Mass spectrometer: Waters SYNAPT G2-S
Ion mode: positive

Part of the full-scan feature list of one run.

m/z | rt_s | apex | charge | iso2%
529.315 | 532 | 8.1e4 | 1 | -
573.341 | 532 | 5.2e4 | - | -
595.353 | 532 | 2.7e4 | 2 | -
559.315 | 532 | 1.7e4 | - | -
617.367 | 532 | 1.6e4 | - | -
552.327 | 532 | 1.4e4 | - | -
508.301 | 532 | 9.5e3 | - | -
614.889 | 532 | 8.4e3 | - | -
603.342 | 532 | 5.6e3 | 1 | -
691.395 | 532 | 5.3e3 | - | -
771.484 | 536 | 5.3e4 | 1 | -
485.289 | 536 | 3.3e4 | - | -
766.528 | 536 | 1.4e4 | - | -
787.457 | 536 | 9.2e3 | - | -
639.407 | 540 | 2.0e5 | 1 | -
595.381 | 540 | 1.5e5 | - | -
551.355 | 540 | 5.0e4 | - | -
684.436 | 540 | 4.1e4 | - | -
678.477 | 540 | 4.0e4 | - | -
727.458 | 540 | 3.9e4 | 1 | 11
722.502 | 540 | 1.3e4 | 1 | -
283.224 | 540 | 1.2e4 | - | -
743.432 | 540 | 6.8e3 | - | -
668.400 | 540 | 3.7e3 | - | -
507.328 | 544 | 1.9e4 | - | -
375.250 | 544 | 9.5e3 | - | -
492.297 | 544 | 3.7e3 | - | -
363.251 | 548 | 5.1e3 | - | -
448.271 | 548 | 2.9e3 | - | -
297.240 | 552 | 2.4e4 | 1 | -
341.266 | 561 | 1.3e4 | - | -
385.292 | 561 | 5.1e3 | 1 | -
429.318 | 561 | 2.6e3 | - | -
311.255 | 569 | 8.4e4 | 1 | -
355.281 | 569 | 2.7e4 | 1 | -
144.102 | 569 | 3.7e3 | 1 | -
170.097 | 572 | 6.3e3 | 1 | -
256.263 | 572 | 5.4e3 | - | -
273.167 | 572 | 2.7e3 | - | -
443.333 | 576 | 5.2e3 | 1 | -
487.359 | 576 | 5.1e3 | - | -
399.308 | 576 | 4.9e3 | 1 | -
337.234 | 576 | 4.2e3 | - | -
184.889 | 576 | 4.1e3 | - | -
325.271 | 589 | 7.7e3 | 1 | -
229.141 | 589 | 5.4e3 | - | -
369.297 | 589 | 3.4e3 | 1 | -
158.964 | 589 | 3.0e3 | - | -
217.105 | 597 | 6.9e3 | 1 | -
550.627 | 600 | 4.7e3 | 1 | -
311.126 | 600 | 3.3e3 | - | -
363.251 | 608 | 2.5e3 | - | -
393.297 | 636 | 1.1e4 | - | -
413.265 | 636 | 7.7e3 | 1 | -
429.239 | 636 | 2.2e3 | - | -
173.079 | 644 | 1.2e4 | - | -
441.296 | 664 | 3.1e3 | 1 | -
125.083 | 714 | 2.4e3 | - | -
610.184 | 722 | 4.0e3 | - | -
610.181 | 727 | 6.8e3 | 1 | 37
684.200 | 755 | 3.5e3 | 1 | 54
685.434 | 758 | 7.0e3 | - | -
215.125 | 758 | 4.1e3 | 1 | -
124.087 | 794 | 1.2e4 | 1 | -
359.240 | 794 | 7.5e3 | - | -
216.923 | 794 | 6.1e3 | - | -
103.956 | 794 | 2.7e3 | - | -
107.967 | 794 | 2.4e3 | - | -
243.942 | 794 | 2.1e3 | - | -
158.964 | 798 | 8.9e3 | - | -
122.097 | 798 | 7.7e3 | - | -
230.140 | 798 | 5.2e3 | 1 | -
118.087 | 802 | 5.3e3 | - | -
133.930 | 806 | 4.8e3 | - | -
130.959 | 806 | 4.5e3 | - | -
113.964 | 822 | 1.2e4 | 1 | -
137.988 | 826 | 9.1e3 | 1 | -
126.972 | 826 | 2.9e3 | - | -
141.959 | 826 | 2.3e3 | - | -
190.933 | 830 | 4.7e3 | - | -
